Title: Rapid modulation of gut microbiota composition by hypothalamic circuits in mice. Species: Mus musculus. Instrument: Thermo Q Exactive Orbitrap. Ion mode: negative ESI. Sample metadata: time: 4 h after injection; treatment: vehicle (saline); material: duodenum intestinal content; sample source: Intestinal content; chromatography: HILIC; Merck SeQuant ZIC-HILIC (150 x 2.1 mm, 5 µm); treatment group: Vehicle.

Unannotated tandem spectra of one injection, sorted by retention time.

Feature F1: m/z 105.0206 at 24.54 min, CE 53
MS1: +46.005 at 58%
#1 [59.014,999]
#2 [91.989,79]
#3 [83.716,77]
#4 [74.351,75]
#5 [56.379,72]
#6 [54.498,71]
#7 [55.825,71]
#8 [54.204,67]

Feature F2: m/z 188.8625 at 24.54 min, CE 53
#1 [61.988,999]
#2 [142.870,205]
#3 [160.880,156]
#4 [91.993,152]
#5 [124.893,131]
#6 [172.130,94]
#7 [131.153,92]
#8 [74.020,87]

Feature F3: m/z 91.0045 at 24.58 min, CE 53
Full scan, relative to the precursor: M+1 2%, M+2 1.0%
#1 [68.064,999]
#2 [56.997,848]
#3 [63.269,792]
#4 [66.278,779]

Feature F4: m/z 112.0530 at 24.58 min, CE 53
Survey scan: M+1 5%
#1 [112.053,999]
#2 [91.990,120]
#3 [73.415,56]
#4 [72.247,55]

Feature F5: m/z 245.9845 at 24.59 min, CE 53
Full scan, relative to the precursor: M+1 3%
#1 [61.988,999]

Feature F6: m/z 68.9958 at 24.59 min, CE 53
#1 [63.793,999]
#2 [55.443,947]
#3 [57.083,926]
#4 [63.918,904]
#5 [52.765,881]

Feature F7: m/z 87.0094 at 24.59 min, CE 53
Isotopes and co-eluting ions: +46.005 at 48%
#1 [77.299,999]
#2 [52.882,977]
#3 [64.768,939]
#4 [54.504,872]

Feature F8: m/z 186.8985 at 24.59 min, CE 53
#1 [61.988,999]
#2 [122.896,404]
#3 [91.990,91]
#4 [122.910,60]
#5 [95.054,58]
#6 [142.111,56]
#7 [96.073,48]

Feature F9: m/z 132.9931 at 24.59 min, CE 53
#1 [68.996,999]
#2 [91.992,434]
#3 [115.005,282]

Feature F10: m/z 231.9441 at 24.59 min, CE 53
#1 [61.988,999]
#2 [99.927,156]
#3 [113.453,96]
#4 [97.498,93]

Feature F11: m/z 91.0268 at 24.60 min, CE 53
#1 [79.992,999]
#2 [85.804,990]
#3 [78.476,849]
#4 [64.904,827]

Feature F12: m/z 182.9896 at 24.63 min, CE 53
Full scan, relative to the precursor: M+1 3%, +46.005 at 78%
#1 [68.996,999]
#2 [112.987,249]

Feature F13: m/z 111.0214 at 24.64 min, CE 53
#1 [111.022,999]
#2 [91.991,355]
#3 [62.442,270]
#4 [67.745,221]
#5 [52.795,208]

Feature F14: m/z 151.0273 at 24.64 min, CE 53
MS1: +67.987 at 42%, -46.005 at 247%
#1 [151.027,999]
#2 [91.990,423]
#3 [108.022,406]
#4 [52.045,242]

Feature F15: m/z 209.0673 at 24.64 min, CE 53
#1 [61.988,999]
#2 [186.104,452]
#3 [79.532,441]
#4 [101.341,423]
#5 [123.496,395]
#6 [129.593,377]
#7 [60.890,373]
#8 [52.654,367]
#9 [60.621,361]
#10 [75.428,331]

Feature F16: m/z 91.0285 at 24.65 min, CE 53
#1 [78.273,999]

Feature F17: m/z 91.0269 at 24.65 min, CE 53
#1 [88.277,999]
#2 [88.480,870]

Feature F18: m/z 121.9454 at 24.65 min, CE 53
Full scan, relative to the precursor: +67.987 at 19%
#1 [61.988,999]
#2 [91.992,135]
#3 [94.032,131]
#4 [88.031,94]
#5 [62.965,85]
#6 [72.986,84]

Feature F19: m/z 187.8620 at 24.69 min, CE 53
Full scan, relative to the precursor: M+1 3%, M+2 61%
#1 [61.988,999]
#2 [141.869,669]
#3 [159.880,455]
#4 [187.862,61]

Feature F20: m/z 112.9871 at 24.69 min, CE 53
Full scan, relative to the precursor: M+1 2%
#1 [68.996,999]
#2 [112.987,36]

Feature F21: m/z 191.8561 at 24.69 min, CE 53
#1 [61.988,999]
#2 [145.864,491]
#3 [163.874,374]
#4 [91.993,83]
#5 [119.997,46]
#6 [81.985,42]

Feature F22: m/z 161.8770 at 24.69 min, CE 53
#1 [143.866,999]
#2 [161.878,528]
#3 [91.991,210]
#4 [61.989,205]
#5 [126.924,183]

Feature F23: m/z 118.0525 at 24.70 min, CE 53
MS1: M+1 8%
#1 [74.025,999]
#2 [72.009,380]
#3 [91.990,300]
#4 [64.100,231]

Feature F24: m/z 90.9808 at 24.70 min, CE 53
#1 [87.723,999]
#2 [65.705,938]
#3 [88.254,925]
#4 [62.529,914]

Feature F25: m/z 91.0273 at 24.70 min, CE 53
#1 [74.510,999]
#2 [51.858,871]
#3 [73.897,859]
#4 [62.759,853]
#5 [50.450,830]
#6 [50.098,793]

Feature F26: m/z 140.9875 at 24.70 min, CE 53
#1 [80.815,999]
#2 [75.733,996]
#3 [67.012,940]
#4 [68.585,829]

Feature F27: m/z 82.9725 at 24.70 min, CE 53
#1 [80.860,999]
#2 [69.960,924]
#3 [65.171,853]
#4 [72.783,815]
#5 [52.835,740]

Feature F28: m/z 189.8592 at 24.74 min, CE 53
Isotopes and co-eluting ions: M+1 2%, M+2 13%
#1 [61.988,999]
#2 [143.867,554]
#3 [161.877,383]
#4 [189.860,58]

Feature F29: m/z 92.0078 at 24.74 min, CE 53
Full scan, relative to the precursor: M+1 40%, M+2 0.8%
#1 [52.050,999]
#2 [67.902,988]
#3 [78.045,819]
#4 [63.964,815]

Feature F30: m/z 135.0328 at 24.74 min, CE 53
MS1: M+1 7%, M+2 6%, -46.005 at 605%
#1 [92.026,999]
#2 [135.033,753]
#3 [65.015,537]
#4 [66.010,164]
#5 [89.025,150]
#6 [116.929,103]

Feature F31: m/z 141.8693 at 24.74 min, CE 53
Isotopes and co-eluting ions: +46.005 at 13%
#1 [91.991,999]
#2 [63.121,641]
#3 [82.904,597]
#4 [92.620,588]
#5 [91.519,579]
#6 [54.114,512]

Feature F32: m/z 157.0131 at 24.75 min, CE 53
#1 [89.026,999]
#2 [86.819,569]
#3 [132.283,504]
#4 [62.958,438]

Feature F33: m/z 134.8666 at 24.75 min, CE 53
#1 [92.026,999]
#2 [134.867,663]
#3 [65.015,447]
#4 [89.025,205]
#5 [66.010,136]

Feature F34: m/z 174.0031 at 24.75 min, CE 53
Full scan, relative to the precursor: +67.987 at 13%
#1 [61.988,999]
#2 [91.991,224]
#3 [151.179,119]
#4 [106.914,99]
#5 [148.182,94]
#6 [86.047,92]
#7 [73.007,84]

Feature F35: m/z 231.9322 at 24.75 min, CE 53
#1 [61.988,999]
#2 [108.233,108]
#3 [168.157,107]
#4 [77.545,88]
#5 [57.443,86]
#6 [66.343,86]
#7 [157.570,86]
#8 [80.399,82]
#9 [112.403,81]
#10 [74.761,80]
#11 [100.145,79]
#12 [70.494,76]
#13 [56.773,73]

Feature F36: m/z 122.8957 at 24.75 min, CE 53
#1 [122.896,999]
#2 [91.992,819]
#3 [71.352,739]

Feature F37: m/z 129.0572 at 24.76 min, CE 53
#1 [84.944,999]
#2 [91.992,321]
#3 [113.879,287]
#4 [75.939,285]
#5 [61.913,214]

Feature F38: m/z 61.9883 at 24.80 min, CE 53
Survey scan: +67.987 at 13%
#1 [61.988,999]

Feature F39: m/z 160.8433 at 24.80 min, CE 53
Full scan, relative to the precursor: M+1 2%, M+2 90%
#1 [160.843,999]
#2 [91.991,70]
#3 [72.087,31]
#4 [70.888,29]
#5 [66.966,24]

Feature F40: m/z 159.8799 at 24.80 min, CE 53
#1 [141.869,999]
#2 [159.880,689]
#3 [61.988,582]
#4 [106.564,108]
#5 [127.747,102]
#6 [59.481,97]
#7 [65.150,94]

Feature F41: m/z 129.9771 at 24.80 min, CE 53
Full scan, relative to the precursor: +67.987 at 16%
#1 [61.988,999]
#2 [89.306,30]

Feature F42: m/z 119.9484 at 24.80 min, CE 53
#1 [61.988,999]
#2 [102.318,36]
#3 [91.079,35]
#4 [82.928,33]
#5 [75.588,31]
#6 [50.385,31]

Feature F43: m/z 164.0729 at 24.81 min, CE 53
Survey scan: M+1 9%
#1 [91.988,999]
#2 [61.988,973]
#3 [85.191,955]
#4 [90.038,926]

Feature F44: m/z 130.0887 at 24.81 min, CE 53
#1 [61.988,999]
#2 [88.041,60]
#3 [75.193,31]

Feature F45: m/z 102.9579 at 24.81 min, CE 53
#1 [85.878,999]
#2 [80.577,994]
#3 [85.838,948]
#4 [52.800,936]
#5 [65.026,929]
#6 [53.469,888]

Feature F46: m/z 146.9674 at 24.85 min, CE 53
#1 [61.988,999]

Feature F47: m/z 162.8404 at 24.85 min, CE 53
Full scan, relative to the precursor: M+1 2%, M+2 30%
#1 [162.841,999]
#2 [61.988,125]
#3 [117.005,28]
#4 [149.098,28]
#5 [147.950,27]
#6 [99.949,25]
#7 [73.072,20]

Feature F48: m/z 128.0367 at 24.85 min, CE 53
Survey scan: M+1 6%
#1 [128.037,999]
#2 [122.131,96]
#3 [72.399,77]

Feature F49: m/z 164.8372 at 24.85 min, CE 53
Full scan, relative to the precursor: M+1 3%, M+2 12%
#1 [164.837,999]
#2 [66.070,96]
#3 [79.021,86]
#4 [55.606,75]

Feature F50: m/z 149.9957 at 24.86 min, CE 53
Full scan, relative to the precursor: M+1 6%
#1 [149.996,999]
#2 [91.991,709]
#3 [88.162,611]
#4 [90.372,584]
#5 [124.481,538]
#6 [86.726,537]
#7 [76.015,532]
#8 [110.482,512]
#9 [80.663,498]

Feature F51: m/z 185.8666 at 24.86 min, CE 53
#1 [61.988,999]
#2 [139.874,532]
#3 [157.884,367]
#4 [91.993,87]
#5 [143.990,74]
#6 [78.100,64]
#7 [75.101,62]
#8 [51.971,53]

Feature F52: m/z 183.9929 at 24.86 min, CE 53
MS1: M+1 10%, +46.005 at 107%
#1 [68.996,999]
#2 [69.999,578]
#3 [57.976,276]
#4 [113.991,203]
#5 [95.862,99]
#6 [73.035,85]

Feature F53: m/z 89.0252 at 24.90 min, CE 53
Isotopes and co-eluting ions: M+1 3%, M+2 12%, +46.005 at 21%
#1 [89.025,999]
#2 [71.014,30]
#3 [87.010,28]
#4 [68.914,23]
#5 [67.998,21]

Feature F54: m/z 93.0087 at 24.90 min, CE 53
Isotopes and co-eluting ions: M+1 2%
#1 [77.949,999]
#2 [67.042,949]
#3 [58.980,847]

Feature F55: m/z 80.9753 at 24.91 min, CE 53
#1 [65.944,999]
#2 [53.807,672]

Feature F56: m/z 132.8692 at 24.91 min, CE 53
#1 [132.869,999]
#2 [68.996,719]
#3 [91.991,278]
#4 [101.061,151]

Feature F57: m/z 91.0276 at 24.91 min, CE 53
#1 [81.042,999]
#2 [86.727,987]
#3 [74.574,943]
#4 [57.950,890]
#5 [64.638,854]
#6 [55.678,852]
#7 [62.319,788]

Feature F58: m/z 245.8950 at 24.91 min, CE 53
#1 [61.988,999]

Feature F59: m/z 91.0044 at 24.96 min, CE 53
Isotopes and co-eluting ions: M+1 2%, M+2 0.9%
#1 [80.391,999]
#2 [72.028,996]
#3 [64.885,945]
#4 [67.275,853]
#5 [54.597,814]
#6 [51.643,798]
#7 [52.867,738]

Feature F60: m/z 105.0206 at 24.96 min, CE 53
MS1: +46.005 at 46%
#1 [59.014,999]
#2 [79.082,103]
#3 [63.196,100]
#4 [82.018,95]
#5 [67.122,88]
#6 [77.282,84]
#7 [62.630,83]

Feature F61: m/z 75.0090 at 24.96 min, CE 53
#1 [75.009,999]
#2 [72.459,154]
#3 [53.757,140]
#4 [63.498,130]

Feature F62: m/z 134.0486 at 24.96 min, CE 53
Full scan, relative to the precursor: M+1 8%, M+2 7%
#1 [134.049,999]
#2 [107.038,592]
#3 [92.027,342]
#4 [91.989,287]
#5 [91.995,220]
#6 [65.015,203]

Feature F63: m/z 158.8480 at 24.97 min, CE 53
#1 [91.992,999]
#2 [158.849,662]
#3 [93.872,479]
#4 [91.057,444]
#5 [59.918,426]
#6 [60.078,418]

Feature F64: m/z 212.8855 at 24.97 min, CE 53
#1 [120.900,999]
#2 [61.988,796]
#3 [184.903,156]
#4 [64.070,112]
#5 [197.059,106]
#6 [128.910,105]
#7 [87.082,104]
#8 [62.961,96]
#9 [87.067,90]

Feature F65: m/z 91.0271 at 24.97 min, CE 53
#1 [64.334,999]
#2 [66.669,915]
#3 [72.542,896]
#4 [63.491,868]
#5 [58.535,860]
#6 [53.962,798]

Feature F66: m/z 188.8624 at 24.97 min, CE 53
#1 [61.988,999]
#2 [142.870,331]
#3 [124.893,175]
#4 [62.986,162]
#5 [91.992,137]
#6 [158.888,90]
#7 [56.009,88]

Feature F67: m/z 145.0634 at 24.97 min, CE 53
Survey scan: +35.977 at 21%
#1 [91.991,999]
#2 [89.824,781]
#3 [90.737,741]
#4 [59.153,727]
#5 [130.817,717]
#6 [89.242,676]
#7 [50.749,675]
#8 [58.140,652]
#9 [70.033,592]

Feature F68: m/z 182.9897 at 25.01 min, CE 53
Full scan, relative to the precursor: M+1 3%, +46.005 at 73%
#1 [68.996,999]
#2 [112.987,250]

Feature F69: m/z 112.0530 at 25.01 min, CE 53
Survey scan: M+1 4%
#1 [112.053,999]
#2 [91.990,91]
#3 [77.007,54]
#4 [67.087,47]

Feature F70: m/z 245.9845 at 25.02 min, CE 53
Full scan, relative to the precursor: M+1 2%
#1 [61.988,999]

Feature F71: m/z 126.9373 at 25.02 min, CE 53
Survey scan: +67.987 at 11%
#1 [82.947,999]
#2 [109.076,96]
#3 [70.035,85]
#4 [76.087,82]

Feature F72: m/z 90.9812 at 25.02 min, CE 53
#1 [66.579,999]
#2 [65.280,930]
#3 [76.711,903]
#4 [60.075,808]
#5 [50.408,757]

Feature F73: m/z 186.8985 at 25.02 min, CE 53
#1 [61.988,999]
#2 [122.896,465]
#3 [186.900,114]
#4 [122.904,65]
#5 [148.046,52]
#6 [84.078,48]
#7 [65.901,48]
#8 [70.917,43]

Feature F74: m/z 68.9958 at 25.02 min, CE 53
#1 [60.698,999]
